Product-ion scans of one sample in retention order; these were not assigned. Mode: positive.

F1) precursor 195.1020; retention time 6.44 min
[154.055,100.00]
[107.069,69.38]
[167.071,48.97]
[193.121,46.94]
[190.987,40.80]

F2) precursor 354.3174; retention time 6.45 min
[354.322,100.00]
[332.306,37.38]
[234.149,20.47]
[187.152,18.99]
[317.050,16.61]
[80.947,16.32]
[222.053,15.72]
[328.151,14.83]
[296.289,14.54]
[189.113,14.25]
[107.059,13.35]
[255.076,10.98]
[331.301,10.09]
[180.805,8.91]
[335.266,6.82]
[309.312,3.56]

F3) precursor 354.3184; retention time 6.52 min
[331.305,100.00]
[131.091,43.15]
[259.211,33.66]
[194.119,30.34]
[319.082,28.92]
[286.122,27.49]
[293.164,24.66]
[191.166,24.17]
[94.021,23.23]
[259.115,22.76]
[285.112,21.81]
[352.230,19.91]
[349.306,18.01]
[253.107,17.06]
[289.170,16.11]
[329.056,16.11]
[332.305,15.17]
[209.150,14.69]

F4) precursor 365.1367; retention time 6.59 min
[365.134,100.00]
[363.221,17.74]
[323.199,13.71]
[181.091,10.97]
[180.116,10.60]
[319.162,10.60]
[297.112,10.05]
[339.172,9.33]
[307.147,6.40]
[235.126,6.22]
[363.180,5.12]

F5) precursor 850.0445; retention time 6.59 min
[808.004,100.00]
[850.046,62.11]
[808.991,16.54]
[675.975,12.00]
[563.963,11.27]
[245.940,7.36]
[297.931,6.09]
[523.975,5.82]
[241.097,5.64]
[247.927,5.64]
[368.966,5.64]
[583.953,5.45]
[290.919,5.36]
[431.939,5.27]
[614.498,5.27]
[229.921,4.82]
[317.977,4.82]
[319.960,4.73]

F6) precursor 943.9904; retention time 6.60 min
[943.996,100.00]
[240.092,21.98]
[342.938,21.46]
[494.961,17.02]
[250.089,16.49]
[633.241,14.14]
[385.182,13.09]
[365.069,10.99]
[596.700,10.47]
[700.375,9.16]
[387.139,6.54]
[936.823,2.88]

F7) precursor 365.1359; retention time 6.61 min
[365.138,100.00]
[363.224,8.93]
[281.104,6.03]
[223.090,5.34]
[189.044,5.04]
[363.180,4.89]
[133.087,4.73]
[252.158,4.20]
[345.234,3.89]
[224.122,3.67]
[317.201,3.51]
[226.083,3.28]
[109.095,3.21]
[299.137,2.98]
[325.178,2.98]
[254.993,2.82]
[300.198,2.52]
[182.092,2.29]

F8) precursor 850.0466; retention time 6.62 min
[807.998,100.00]
[850.052,34.84]
[675.993,19.26]
[809.001,16.53]
[655.981,9.50]
[319.930,6.34]
[359.944,6.25]
[227.930,5.57]
[471.967,5.48]
[470.839,5.39]
[543.974,5.31]
[299.922,5.22]
[324.921,4.54]
[561.964,4.54]
[198.023,4.28]
[544.972,4.28]
[564.991,4.28]
[565.975,4.28]

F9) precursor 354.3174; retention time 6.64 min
[354.317,100.00]
[331.299,85.64]
[194.117,22.56]
[113.077,22.05]
[332.315,22.05]
[165.115,20.00]
[313.292,19.74]
[163.116,18.20]
[109.107,16.66]
[95.013,15.12]
[337.242,15.12]
[248.197,14.87]
[307.252,14.36]
[331.258,13.84]
[147.088,13.59]
[229.055,13.59]
[295.111,12.82]
[349.308,12.56]

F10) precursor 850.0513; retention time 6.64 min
[807.996,100.00]
[850.042,31.91]
[675.983,19.34]
[543.957,13.13]
[808.999,12.18]
[563.967,11.00]
[337.948,9.12]
[655.961,7.23]
[295.943,7.15]
[299.939,6.84]
[276.976,6.68]
[695.996,6.60]
[328.955,6.45]
[241.951,5.82]
[247.933,5.66]
[177.977,5.43]
[347.924,5.35]
[810.040,5.35]

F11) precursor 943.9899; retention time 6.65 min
[943.991,100.00]
[277.025,15.70]
[269.130,14.54]
[181.045,14.25]
[607.400,12.79]
[431.189,11.33]
[306.160,10.17]
[488.192,8.72]
[483.294,7.85]
[811.450,7.27]
[623.028,5.52]
[776.925,4.94]

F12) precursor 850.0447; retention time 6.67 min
[808.007,100.00]
[850.053,48.85]
[675.984,21.92]
[809.002,17.81]
[243.941,10.53]
[431.949,10.09]
[655.968,7.63]
[411.937,7.54]
[543.975,7.54]
[320.913,7.02]
[309.123,6.40]
[693.982,6.32]
[248.914,5.53]
[563.958,5.44]
[228.918,5.26]
[809.058,5.09]
[258.951,5.00]
[175.982,4.82]

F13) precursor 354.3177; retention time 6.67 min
[331.305,100.00]
[313.288,51.32]
[133.110,25.22]
[165.115,20.00]
[332.302,20.00]
[254.177,19.71]
[349.305,17.10]
[331.204,14.21]
[315.258,13.92]
[293.268,12.76]
[332.920,12.18]
[336.191,9.56]
[351.310,5.22]

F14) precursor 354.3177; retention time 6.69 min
[331.302,100.00]
[354.317,76.22]
[332.303,20.67]
[313.296,19.89]
[95.017,17.74]
[333.310,16.96]
[147.082,14.62]
[121.064,13.06]
[253.296,11.69]
[350.303,11.50]
[311.205,10.53]
[187.151,10.33]
[158.962,10.14]
[339.290,9.94]
[314.300,9.16]
[99.062,8.97]
[335.705,8.58]
[285.265,8.38]

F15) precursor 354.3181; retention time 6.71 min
[331.304,100.00]
[354.315,75.49]
[332.310,40.75]
[80.948,15.38]
[319.115,12.48]
[137.053,11.85]
[247.208,11.22]
[339.291,11.22]
[313.283,10.81]
[253.287,10.60]
[297.243,10.39]
[329.847,9.98]
[347.176,9.77]
[131.092,9.56]
[315.303,9.15]
[331.711,9.15]
[311.865,8.73]
[314.287,8.11]

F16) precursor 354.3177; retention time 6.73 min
[331.301,100.00]
[354.320,78.47]
[332.308,42.19]
[313.294,20.87]
[155.127,16.92]
[85.105,16.26]
[315.293,14.94]
[192.070,12.96]
[295.285,12.96]
[351.315,12.96]
[318.722,12.74]
[241.041,12.30]
[256.082,11.65]
[303.177,9.89]
[314.294,9.45]
[350.318,8.79]
[349.300,8.35]
[205.161,7.25]

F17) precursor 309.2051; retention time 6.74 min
[309.203,100.00]
[307.211,17.87]
[123.119,17.29]
[115.071,15.27]
[307.152,14.70]
[293.174,13.83]
[239.110,12.68]
[305.973,11.82]
[179.170,11.24]
[270.243,11.24]
[178.093,10.66]
[249.101,7.20]
[208.122,6.92]
[117.090,4.90]

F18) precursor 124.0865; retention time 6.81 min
[124.088,100.00]
[113.963,9.62]

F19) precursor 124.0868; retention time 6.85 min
[124.086,100.00]
[124.037,10.24]
[123.086,4.99]

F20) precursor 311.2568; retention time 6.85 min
[183.063,100.00]
[309.236,97.19]
[209.124,85.93]
[309.171,84.55]
[134.108,78.92]
[191.062,78.92]
[293.251,69.04]
[215.039,67.60]
[293.217,67.60]
[266.249,60.60]
[305.060,59.16]
[185.040,50.72]
[272.320,45.09]
[256.743,16.90]

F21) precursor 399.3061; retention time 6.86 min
[233.116,100.00]
[339.226,98.26]
[273.252,86.18]
[385.228,72.42]
[294.871,70.67]
[382.142,63.79]
[377.276,56.88]
[337.105,29.31]
[187.191,24.13]

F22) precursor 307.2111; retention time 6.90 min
[307.214,100.00]
[239.113,30.37]
[156.019,30.00]
[171.016,27.42]
[152.030,22.22]
[123.080,20.37]
[251.137,20.00]
[111.076,19.63]
[223.114,15.93]
[305.250,15.93]
[206.120,13.71]
[265.216,12.60]
[305.128,11.48]
[233.144,7.04]

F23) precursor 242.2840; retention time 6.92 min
[123.115,100.00]
[205.193,63.62]
[127.117,27.27]

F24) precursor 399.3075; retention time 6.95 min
[399.306,100.00]
[151.147,8.22]
[234.118,7.86]
[289.263,7.04]
[374.922,6.22]
[225.109,6.10]
[267.123,4.81]
[392.198,4.34]
[282.152,4.11]
[380.905,3.17]

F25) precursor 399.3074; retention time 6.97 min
[399.308,100.00]
[397.176,8.69]
[338.110,8.31]
[299.158,7.81]
[339.137,7.68]
[300.167,6.05]
[346.931,4.79]
[205.199,4.53]
[318.091,4.53]
[342.149,4.53]
[255.153,4.41]
[337.279,3.78]
[379.313,2.64]
[340.327,1.39]

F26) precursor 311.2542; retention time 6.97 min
[311.254,100.00]
[111.077,15.28]
[160.051,15.28]
[167.105,11.98]
[270.285,10.53]
[204.147,9.09]
[275.055,8.26]
[293.182,8.06]
[275.247,6.82]
[275.122,6.40]

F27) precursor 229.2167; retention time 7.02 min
[95.082,100.00]
[111.122,97.18]
[136.122,95.77]
[173.160,88.58]
[104.078,75.76]
[103.072,62.86]
[227.052,51.44]
[89.057,40.03]

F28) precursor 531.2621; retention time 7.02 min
[531.262,100.00]
[263.049,12.63]
[487.289,11.73]
[432.238,8.20]
[375.172,7.45]
[489.313,7.29]
[515.232,7.07]
[431.234,6.02]
[488.321,5.79]
[197.080,4.81]
[99.042,4.66]
[471.189,4.44]
[529.235,4.44]
[172.949,4.14]
[375.247,3.61]
[376.174,3.61]
[515.364,3.61]
[356.944,3.08]

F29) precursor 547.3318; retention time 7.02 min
[487.298,100.00]
[375.174,77.10]
[509.283,45.65]
[319.113,37.74]
[263.047,34.67]
[376.175,32.96]
[431.233,24.10]
[488.295,22.45]
[489.309,17.54]
[547.335,6.38]
[377.175,5.73]
[264.048,5.61]
[527.287,5.26]
[249.070,3.66]
[471.992,3.60]
[96.921,3.54]
[207.026,3.54]
[277.902,3.54]

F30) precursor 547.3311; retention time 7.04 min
[487.296,100.00]
[375.172,72.66]
[263.043,42.38]
[319.106,40.41]
[431.237,35.67]
[488.300,34.94]
[509.278,20.72]
[376.186,12.70]
[320.111,9.99]
[489.309,7.51]
[393.185,6.05]
[432.239,5.98]
[264.051,5.54]
[243.075,4.89]
[183.062,4.74]
[545.418,4.74]
[375.125,4.45]
[85.058,4.23]

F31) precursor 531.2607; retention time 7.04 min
[531.261,100.00]
[319.104,27.29]
[376.174,13.09]
[487.299,13.09]
[263.048,11.28]
[375.169,8.22]
[367.267,7.94]
[98.917,7.66]
[477.209,5.71]
[489.299,4.74]
[431.225,4.18]
[529.356,3.76]
[515.226,3.48]
[488.303,3.06]
[519.449,1.95]

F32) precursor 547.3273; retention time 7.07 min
[487.294,100.00]
[375.168,56.93]
[488.303,26.51]
[319.103,22.77]
[263.044,20.42]
[431.236,17.99]
[509.274,16.97]
[509.304,13.72]
[337.102,10.77]
[264.045,9.45]
[376.185,7.21]
[393.182,6.81]
[320.104,6.51]
[432.242,6.51]
[279.161,6.30]
[175.983,6.20]
[344.192,5.79]
[249.216,5.59]

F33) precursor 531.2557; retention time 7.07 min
[531.263,100.00]
[487.299,18.54]
[375.168,14.92]
[175.130,13.31]
[376.186,10.69]
[410.806,9.27]
[512.056,9.27]
[205.157,8.67]
[431.241,8.67]
[263.043,8.26]
[358.153,8.26]
[473.040,8.06]
[333.188,7.86]
[343.076,7.66]
[488.295,7.46]
[508.941,7.46]
[458.267,6.45]
[515.228,5.24]

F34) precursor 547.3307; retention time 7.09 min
[375.174,100.00]
[487.294,94.43]
[509.286,63.09]
[488.299,62.16]
[431.236,37.38]
[263.044,33.98]
[506.311,23.79]
[376.181,20.39]
[292.943,20.14]
[245.037,16.99]
[319.110,16.99]
[544.348,16.26]
[267.209,16.02]
[337.111,16.02]
[267.152,15.77]
[265.104,15.05]
[253.092,14.81]
[189.118,12.87]

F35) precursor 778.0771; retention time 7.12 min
[693.984,100.00]
[561.957,30.83]
[736.037,25.85]
[468.305,25.54]
[317.943,22.12]
[694.983,22.12]
[510.294,21.50]
[695.021,19.31]
[246.847,18.07]
[427.962,16.82]
[228.934,16.52]
[165.052,16.20]
[774.588,16.20]
[359.210,15.89]
[650.442,15.26]
[310.758,14.95]
[337.943,13.09]
[439.204,13.09]

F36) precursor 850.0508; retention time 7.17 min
[808.005,100.00]
[850.042,46.90]
[675.995,15.93]
[319.933,11.52]
[655.975,10.17]
[563.977,9.63]
[391.925,9.27]
[503.940,7.56]
[808.994,7.02]
[250.910,6.93]
[123.120,5.58]
[469.996,5.49]
[238.967,5.40]
[287.997,5.40]
[367.207,5.22]
[431.953,5.22]
[403.266,4.95]
[620.386,4.86]

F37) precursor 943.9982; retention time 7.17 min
[943.988,100.00]
[537.275,16.31]
[531.241,15.58]
[421.942,14.49]
[262.214,13.40]
[385.229,13.05]
[489.218,10.51]
[617.072,10.51]
[527.401,7.61]
[426.929,5.07]
[781.234,3.99]

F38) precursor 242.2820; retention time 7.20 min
[242.282,100.00]
[241.135,45.65]
[241.106,3.83]
[242.245,3.06]

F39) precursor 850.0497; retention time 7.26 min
[808.001,100.00]
[850.045,63.18]
[809.025,18.77]
[675.990,18.68]
[431.940,12.24]
[451.955,11.53]
[809.996,10.82]
[299.948,9.49]
[693.985,9.39]
[583.971,9.19]
[319.202,8.37]
[635.965,8.26]
[320.985,7.55]
[677.982,7.55]
[318.940,7.24]
[636.989,7.24]
[226.917,6.94]
[254.970,6.53]

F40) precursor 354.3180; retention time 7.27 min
[354.319,100.00]
[331.303,79.83]
[332.305,30.27]
[313.292,13.95]
[349.318,13.70]
[295.113,10.96]
[310.308,10.83]
[121.070,9.71]
[135.085,9.34]
[230.143,8.59]
[149.105,6.73]
[334.298,6.48]
[123.082,6.35]
[319.260,5.98]
[120.044,5.48]
[113.074,5.23]
[147.085,5.23]
[317.208,5.23]

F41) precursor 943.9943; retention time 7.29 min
[944.007,100.00]
[204.087,11.95]
[612.085,10.27]
[361.028,7.97]
[365.132,7.55]
[519.258,7.34]
[519.155,5.24]
[587.101,4.82]
[879.372,4.82]
[617.099,3.98]

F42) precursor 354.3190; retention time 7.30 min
[331.303,100.00]
[354.322,86.91]
[313.290,31.84]
[332.320,19.64]
[349.312,17.27]
[99.064,11.29]
[117.068,10.38]
[337.285,10.38]
[230.140,7.56]
[336.142,7.00]
[339.284,7.00]
[97.099,6.66]
[304.293,6.66]
[251.273,6.32]
[300.884,6.21]
[330.158,6.21]
[148.094,5.87]
[231.143,5.64]

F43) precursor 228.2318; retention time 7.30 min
[228.228,100.00]
[98.102,16.86]
[137.092,11.00]
[136.970,7.50]

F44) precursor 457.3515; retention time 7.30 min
[457.348,100.00]
[325.084,9.24]
[271.114,8.86]
[324.940,8.49]
[265.115,7.99]
[123.045,6.87]
[213.110,5.87]
[325.160,5.37]
[299.062,4.37]
[217.141,4.24]

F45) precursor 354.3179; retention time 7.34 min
[331.304,100.00]
[354.319,78.27]
[332.310,19.43]
[313.292,15.06]
[197.071,14.28]
[99.059,11.07]
[109.065,10.30]
[230.134,8.37]
[241.195,8.37]
[89.045,8.11]
[296.125,7.98]
[303.276,7.72]
[314.291,7.72]
[311.080,7.34]
[350.324,6.82]
[217.195,6.43]
[93.036,5.92]
[183.056,5.92]

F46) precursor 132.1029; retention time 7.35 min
[86.096,100.00]
[86.072,61.08]

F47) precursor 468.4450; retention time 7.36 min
[468.440,100.00]
[368.357,73.44]
[311.299,36.55]
[334.203,22.96]
[328.322,22.06]
[307.182,19.93]
[166.119,19.64]
[197.079,15.41]
[241.152,15.41]
[369.366,14.81]
[421.381,13.60]
[365.196,10.27]
[466.350,10.27]
[276.164,9.97]
[186.951,9.06]
[391.239,6.04]
[452.199,5.74]
[167.904,5.44]

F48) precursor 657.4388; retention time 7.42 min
[323.183,100.00]
[267.121,73.97]
[545.310,67.43]
[546.308,27.95]
[527.297,23.13]
[489.238,21.56]
[268.124,19.15]
[415.177,16.83]
[163.111,14.43]
[379.243,11.28]
[528.307,11.28]
[324.198,9.04]
[471.243,9.04]
[583.361,8.70]
[269.124,8.62]
[260.164,8.37]
[416.181,7.63]
[547.312,7.54]

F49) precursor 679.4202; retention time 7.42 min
[679.415,100.00]
[365.130,12.70]
[366.141,6.87]
[140.073,5.48]
[677.436,5.14]
[597.957,4.51]
[599.006,4.30]
[230.179,3.96]
[547.310,3.68]
[339.108,3.61]
[267.161,3.26]
[597.921,3.19]
[393.191,3.12]
[443.120,3.12]
[387.149,3.05]
[677.399,2.98]
[365.257,2.91]
[394.299,2.91]

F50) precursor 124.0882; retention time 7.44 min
[124.084,100.00]
[115.961,7.20]
[107.056,5.58]

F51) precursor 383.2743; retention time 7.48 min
[381.233,100.00]
[381.200,58.64]
[381.316,55.20]
[381.171,54.34]
[345.331,46.56]
[381.272,43.98]
[265.104,43.12]
[273.021,42.26]
[271.065,41.40]
[360.236,37.94]
[262.120,30.18]
[321.318,27.60]
[153.094,14.66]

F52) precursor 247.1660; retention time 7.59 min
[124.089,100.00]
[101.059,24.23]
[125.092,17.82]
[165.102,3.06]

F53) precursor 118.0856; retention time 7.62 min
[118.085,100.00]

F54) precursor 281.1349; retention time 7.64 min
[281.137,100.00]
[242.278,21.56]
[207.139,21.25]
[209.084,18.57]
[279.153,18.26]
[239.200,14.97]
[265.257,13.17]

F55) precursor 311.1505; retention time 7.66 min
[270.278,100.00]
[311.150,26.95]
[162.908,21.15]
[95.084,20.15]
[211.211,19.40]
[103.089,17.13]
[309.206,16.63]
[243.055,13.10]
[121.059,12.84]
[271.278,12.60]
[251.160,11.58]
[247.242,11.08]
[197.114,10.83]
[167.182,10.58]
[276.271,3.27]

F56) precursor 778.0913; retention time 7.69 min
[693.986,100.00]
[778.096,43.31]
[736.036,23.93]
[646.437,18.80]
[337.944,18.52]
[269.119,18.24]
[117.093,17.66]
[337.106,15.67]
[469.293,13.96]
[745.477,13.39]
[430.085,13.11]
[437.208,13.11]
[358.935,12.54]
[694.048,11.96]
[694.992,11.68]
[295.941,11.11]
[628.517,10.54]
[535.247,10.25]

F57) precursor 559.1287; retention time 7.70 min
[559.129,100.00]
[337.106,15.27]
[300.141,10.49]
[299.067,8.37]
[177.111,8.10]
[289.155,8.10]
[215.097,7.97]
[285.009,7.84]
[373.108,7.57]
[360.022,7.43]
[287.005,6.51]
[311.197,6.51]
[315.097,6.37]
[228.027,5.98]
[164.048,5.84]
[253.124,5.71]
[266.017,5.58]
[357.057,5.31]

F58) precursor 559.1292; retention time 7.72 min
[559.129,100.00]
[326.088,13.31]
[87.044,12.12]
[299.046,10.77]
[283.036,10.27]
[299.144,10.27]
[556.293,9.93]
[197.079,9.43]
[229.024,9.09]
[196.867,8.92]
[321.117,8.08]
[418.173,8.08]
[458.042,7.91]
[536.126,7.24]
[385.876,7.07]
[330.166,6.90]
[305.008,6.57]
[311.155,6.23]

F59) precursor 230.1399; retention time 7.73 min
[230.142,100.00]
[168.100,16.19]
[212.151,12.43]
[89.059,8.67]

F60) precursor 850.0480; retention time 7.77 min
[808.001,100.00]
[850.050,25.20]
[809.002,17.05]
[675.980,15.69]
[299.927,12.55]
[635.973,8.82]
[228.908,8.57]
[544.975,7.72]
[543.968,7.29]
[230.927,6.87]
[377.281,6.02]
[233.979,5.94]
[232.919,5.68]
[319.942,5.60]
[359.960,5.60]
[563.957,5.60]
[248.917,5.51]
[465.287,5.51]

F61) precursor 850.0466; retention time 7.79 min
[807.998,100.00]
[675.989,26.71]
[850.055,25.66]
[809.006,12.35]
[655.970,9.37]
[175.987,8.50]
[236.965,7.62]
[563.968,6.30]
[348.963,6.04]
[185.945,5.78]
[359.953,5.34]
[249.907,5.26]
[518.931,5.08]
[309.969,4.99]
[808.946,4.99]
[676.978,4.90]
[265.251,4.73]
[209.075,4.64]

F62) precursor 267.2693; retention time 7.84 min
[141.172,100.00]
[95.085,93.22]
[136.071,79.74]
[248.249,59.53]
[210.118,50.56]
[211.136,40.43]
[111.114,29.21]

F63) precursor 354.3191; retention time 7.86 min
[331.301,100.00]
[354.318,68.21]
[313.290,25.63]
[332.305,23.67]
[314.290,11.58]
[275.244,10.79]
[95.016,9.80]
[117.074,8.72]
[165.091,6.93]
[159.090,6.63]
[119.083,6.54]
[97.047,6.43]
[167.109,6.43]
[111.117,6.34]
[99.061,6.24]
[140.147,6.24]
[349.307,6.24]
[121.067,6.04]

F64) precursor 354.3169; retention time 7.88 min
[354.316,100.00]
[331.303,68.51]
[332.307,23.06]
[313.291,21.98]
[349.316,13.82]
[314.293,7.16]
[135.081,6.24]
[97.099,5.83]
[85.047,5.75]
[271.254,5.50]
[131.085,5.33]
[131.050,5.16]
[181.196,5.16]
[189.044,5.08]
[329.336,5.08]
[147.082,5.00]
[296.280,4.91]
[118.070,4.66]

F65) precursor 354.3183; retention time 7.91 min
[331.304,100.00]
[354.315,80.22]
[332.302,29.44]
[313.294,12.29]
[352.222,6.15]
[245.219,5.18]
[343.188,5.18]
[147.090,5.06]
[89.043,4.74]
[241.023,4.35]
[127.151,4.29]
[271.193,3.84]
[105.033,3.59]
[352.137,3.59]
[137.132,3.14]
[330.158,3.14]
[314.290,3.07]
[349.268,3.07]

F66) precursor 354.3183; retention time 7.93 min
[354.319,100.00]
[331.303,65.62]
[332.301,30.49]
[313.289,23.17]
[147.083,9.28]
[113.078,7.46]
[93.038,7.09]
[107.048,6.87]
[223.067,6.58]
[314.288,6.07]
[157.110,5.92]
[295.276,5.41]
[210.994,4.53]
[145.108,4.17]
[79.014,4.09]
[201.178,4.09]
[127.141,3.95]
[352.182,3.95]

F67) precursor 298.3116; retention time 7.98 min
[298.313,100.00]
[256.262,24.29]
[201.119,14.75]
[257.261,11.72]
[257.098,10.89]
[183.171,8.88]
[84.080,8.37]
[258.257,8.21]
[296.276,8.04]

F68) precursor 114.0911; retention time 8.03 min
[114.092,100.00]
[113.107,24.12]
[114.075,16.35]

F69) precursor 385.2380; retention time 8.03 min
[385.236,100.00]
[91.047,39.55]
[101.038,39.09]
[129.128,31.37]
[125.021,29.10]
[121.067,28.64]
[383.164,27.27]
[321.311,26.37]
[219.203,25.90]
[338.342,25.46]
[212.114,25.00]
[325.966,15.45]
[232.141,7.28]
[383.200,6.82]
[198.073,5.00]

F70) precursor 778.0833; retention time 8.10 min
[693.987,100.00]
[736.040,65.92]
[541.974,35.23]
[694.043,26.51]
[417.166,25.39]
[561.947,20.84]
[706.579,20.46]
[759.285,20.46]
[451.948,19.70]
[429.946,18.55]
[449.948,17.80]
[695.998,17.80]
[246.937,17.42]
[129.851,16.28]
[694.993,15.91]
[355.949,15.53]
[368.995,15.53]
[235.973,14.77]

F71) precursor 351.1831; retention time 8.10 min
[349.195,100.00]
[109.107,87.63]
[209.073,79.04]
[209.116,66.67]
[181.090,54.30]
[151.991,53.32]
[265.158,47.62]
[331.300,47.62]
[331.327,47.62]
[139.979,38.09]
[251.167,38.09]

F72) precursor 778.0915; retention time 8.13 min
[693.994,100.00]
[778.086,50.59]
[736.053,28.93]
[562.011,28.66]
[541.960,23.03]
[277.927,18.26]
[417.253,18.26]
[736.008,17.98]
[320.948,16.86]
[338.942,16.86]
[504.389,15.73]
[580.016,15.45]
[193.076,15.17]
[441.224,15.17]
[449.973,14.61]
[512.971,14.33]
[337.944,13.77]
[214.962,13.21]

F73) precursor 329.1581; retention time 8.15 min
[329.157,100.00]
[289.215,25.10]
[167.105,22.97]
[230.139,22.62]
[327.103,20.50]
[291.159,19.79]
[198.155,18.73]
[182.965,18.02]
[268.141,15.91]
[327.209,14.84]
[123.044,14.49]
[251.192,14.49]
[119.090,13.78]
[165.988,7.42]
[215.123,6.36]

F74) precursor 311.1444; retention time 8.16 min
[311.142,100.00]
[270.273,55.22]
[309.143,32.23]
[309.228,27.61]
[270.098,25.51]
[183.061,21.75]
[294.121,21.34]
[269.137,20.92]
[271.282,18.82]
[295.317,16.74]
[123.039,16.32]
[309.314,15.06]
[207.141,13.39]
[121.099,8.79]

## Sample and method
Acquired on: maXis
Run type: blank
Data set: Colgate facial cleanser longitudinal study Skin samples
